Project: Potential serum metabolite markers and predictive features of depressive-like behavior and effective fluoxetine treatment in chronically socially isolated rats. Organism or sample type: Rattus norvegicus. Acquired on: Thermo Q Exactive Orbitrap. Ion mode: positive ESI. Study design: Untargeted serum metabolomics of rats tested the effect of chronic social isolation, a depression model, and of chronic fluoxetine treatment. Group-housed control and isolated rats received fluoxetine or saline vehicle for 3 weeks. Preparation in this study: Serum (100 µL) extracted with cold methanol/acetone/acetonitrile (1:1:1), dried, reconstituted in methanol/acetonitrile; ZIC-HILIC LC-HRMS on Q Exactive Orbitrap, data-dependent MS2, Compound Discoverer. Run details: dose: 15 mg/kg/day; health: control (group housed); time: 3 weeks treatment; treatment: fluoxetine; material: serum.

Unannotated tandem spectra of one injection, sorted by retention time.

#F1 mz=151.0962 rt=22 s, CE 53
53.537 ... 826 | 57.440 ... 962 | 60.146 ... 746 | 72.097 ... 875 | 75.174 ... 707 | 119.000 ... 999 | 124.369 ... 950 | 127.253 ... 884

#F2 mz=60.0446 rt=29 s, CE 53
53.008 ... 11 | 53.134 ... 13 | 55.778 ... 12 | 60.045 ... 999

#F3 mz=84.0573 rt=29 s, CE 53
56.050 ... 999 | 61.427 ... 330 | 62.295 ... 349 | 72.139 ... 335

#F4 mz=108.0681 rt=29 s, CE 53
60.491 ... 898 | 81.808 ... 999 | 98.603 ... 999

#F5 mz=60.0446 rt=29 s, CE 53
60.311 ... 999

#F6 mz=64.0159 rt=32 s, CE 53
50.057 ... 999 | 51.814 ... 823 | 58.526 ... 868

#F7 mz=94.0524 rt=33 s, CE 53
53.348 ... 882 | 59.797 ... 952 | 84.798 ... 999

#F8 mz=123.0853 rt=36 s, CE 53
68.058 ... 123 | 68.914 ... 104 | 95.061 ... 164 | 95.068 ... 142 | 123.086 ... 999

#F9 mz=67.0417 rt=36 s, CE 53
51.619 ... 911 | 62.204 ... 999 | 65.224 ... 897

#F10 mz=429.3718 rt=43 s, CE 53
54.732 ... 523 | 70.722 ... 424 | 76.295 ... 456 | 79.774 ... 494 | 85.971 ... 480 | 124.808 ... 487 | 429.372 ... 999

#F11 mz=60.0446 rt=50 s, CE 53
56.842 ... 12 | 60.045 ... 999

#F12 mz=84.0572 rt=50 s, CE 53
56.050 ... 999 | 64.966 ... 322 | 75.905 ... 385

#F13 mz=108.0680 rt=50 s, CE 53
50.753 ... 258 | 51.132 ... 263 | 59.044 ... 283 | 71.278 ... 267 | 78.731 ... 328 | 91.948 ... 999 | 105.977 ... 357

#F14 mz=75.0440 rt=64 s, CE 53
52.157 ... 98 | 54.047 ... 80 | 75.044 ... 999

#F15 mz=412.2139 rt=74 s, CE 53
89.384 ... 927 | 127.978 ... 999 | 146.593 ... 965 | 155.004 ... 874 | 180.469 ... 914 | 203.094 ... 985 | 253.532 ... 956

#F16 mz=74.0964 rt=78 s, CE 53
74.060 ... 81 | 74.097 ... 999

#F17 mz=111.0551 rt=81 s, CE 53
69.045 ... 873 | 91.949 ... 534 | 93.045 ... 999 | 111.056 ... 833

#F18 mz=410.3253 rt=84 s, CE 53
79.055 ... 999 | 88.291 ... 813 | 163.964 ... 834 | 241.345 ... 966

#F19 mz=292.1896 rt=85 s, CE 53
53.039 ... 301 | 55.018 ... 394 | 63.915 ... 260 | 67.055 ... 386 | 72.081 ... 347 | 79.054 ... 430 | 91.953 ... 331 | 94.065 ... 281 | 95.050 ... 347 | 99.047 ... 313 | 140.071 ... 851 | 292.191 ... 999

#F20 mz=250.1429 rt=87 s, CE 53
56.361 ... 729 | 66.706 ... 667 | 67.616 ... 621 | 70.318 ... 702 | 91.951 ... 973 | 162.102 ... 999 | 181.941 ... 781

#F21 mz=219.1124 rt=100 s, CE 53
57.032 ... 111 | 105.070 ... 166 | 115.055 ... 481 | 160.077 ... 999 | 219.112 ... 155

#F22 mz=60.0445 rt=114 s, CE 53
53.184 ... 11 | 60.045 ... 999

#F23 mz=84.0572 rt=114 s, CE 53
56.023 ... 244 | 56.050 ... 999 | 78.085 ... 294

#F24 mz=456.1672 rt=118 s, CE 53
74.881 ... 108 | 89.039 ... 155 | 91.947 ... 202 | 91.953 ... 342 | 125.016 ... 999 | 148.878 ... 115 | 175.792 ... 121 | 224.083 ... 152 | 305.004 ... 124 | 347.060 ... 108 | 406.335 ... 109

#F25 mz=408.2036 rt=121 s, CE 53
62.890 ... 365 | 125.015 ... 999 | 126.092 ... 438 | 136.946 ... 377 | 194.951 ... 370 | 220.278 ... 402 | 398.149 ... 480

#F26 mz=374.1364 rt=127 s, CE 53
91.952 ... 93 | 99.095 ... 76 | 115.054 ... 90 | 125.016 ... 999 | 128.062 ... 71 | 172.130 ... 71 | 179.064 ... 100 | 224.086 ... 124

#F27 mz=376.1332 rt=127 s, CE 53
85.994 ... 203 | 90.020 ... 199 | 91.952 ... 260 | 104.116 ... 180 | 120.838 ... 171 | 127.012 ... 999 | 149.162 ... 236 | 178.045 ... 214 | 226.081 ... 186

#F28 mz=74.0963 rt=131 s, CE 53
58.065 ... 50 | 74.097 ... 999

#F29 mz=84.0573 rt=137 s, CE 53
50.363 ... 237 | 56.050 ... 999 | 75.371 ... 268

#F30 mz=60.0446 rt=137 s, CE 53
53.039 ... 14 | 54.919 ... 11 | 60.045 ... 999

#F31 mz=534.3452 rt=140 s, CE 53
55.055 ... 571 | 67.055 ... 645 | 71.063 ... 332 | 73.064 ... 352 | 79.054 ... 521 | 81.070 ... 436 | 87.048 ... 369 | 91.055 ... 999 | 95.086 ... 443 | 105.070 ... 902 | 129.070 ... 435 | 145.102 ... 433 | 251.724 ... 371 | 454.385 ... 391

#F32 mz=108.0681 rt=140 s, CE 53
51.573 ... 799 | 54.353 ... 867 | 55.659 ... 795 | 71.345 ... 999 | 73.766 ... 861 | 78.148 ... 966 | 89.302 ... 912 | 96.878 ... 898

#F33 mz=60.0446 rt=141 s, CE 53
58.954 ... 999

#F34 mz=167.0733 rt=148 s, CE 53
57.421 ... 200 | 62.432 ... 205 | 78.103 ... 261 | 85.065 ... 861 | 86.550 ... 240 | 126.019 ... 999

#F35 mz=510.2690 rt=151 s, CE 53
91.054 ... 446 | 91.953 ... 426 | 115.055 ... 447 | 117.071 ... 412 | 128.063 ... 999 | 129.071 ... 749 | 189.127 ... 562 | 211.261 ... 402 | 238.173 ... 513 | 250.304 ... 433 | 498.365 ... 413 | 510.272 ... 959

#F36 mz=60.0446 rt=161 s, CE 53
57.854 ... 13 | 60.045 ... 999

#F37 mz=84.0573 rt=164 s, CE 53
56.050 ... 999 | 60.283 ... 280 | 61.354 ... 336 | 70.582 ... 283

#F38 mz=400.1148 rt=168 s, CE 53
51.047 ... 37 | 89.039 ... 103 | 91.952 ... 80 | 125.016 ... 999 | 128.062 ... 78 | 129.069 ... 43 | 147.974 ... 42 | 174.999 ... 43 | 179.063 ... 80 | 188.933 ... 42 | 201.172 ... 46 | 274.160 ... 49 | 400.116 ... 162

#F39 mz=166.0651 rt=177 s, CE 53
59.063 ... 113 | 61.002 ... 101 | 63.023 ... 46 | 65.039 ... 24 | 72.984 ... 24 | 75.000 ... 11 | 89.039 ... 284 | 90.000 ... 16 | 90.047 ... 111 | 99.000 ... 153 | 101.033 ... 18 | 125.016 ... 999 | 148.040 ... 13 | 166.066 ... 23

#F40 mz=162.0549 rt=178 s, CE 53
55.055 ... 12 | 57.988 ... 30 | 58.066 ... 999 | 58.995 ... 863 | 65.039 ... 29 | 68.050 ... 22 | 73.011 ... 66 | 76.022 ... 23 | 82.065 ... 33 | 83.073 ... 11 | 86.990 ... 129 | 88.040 ... 13 | 89.039 ... 39 | 99.027 ... 173 | 100.022 ... 14 | 105.001 ... 52 | 116.054 ... 68 | 145.032 ... 45 | 162.058 ... 223
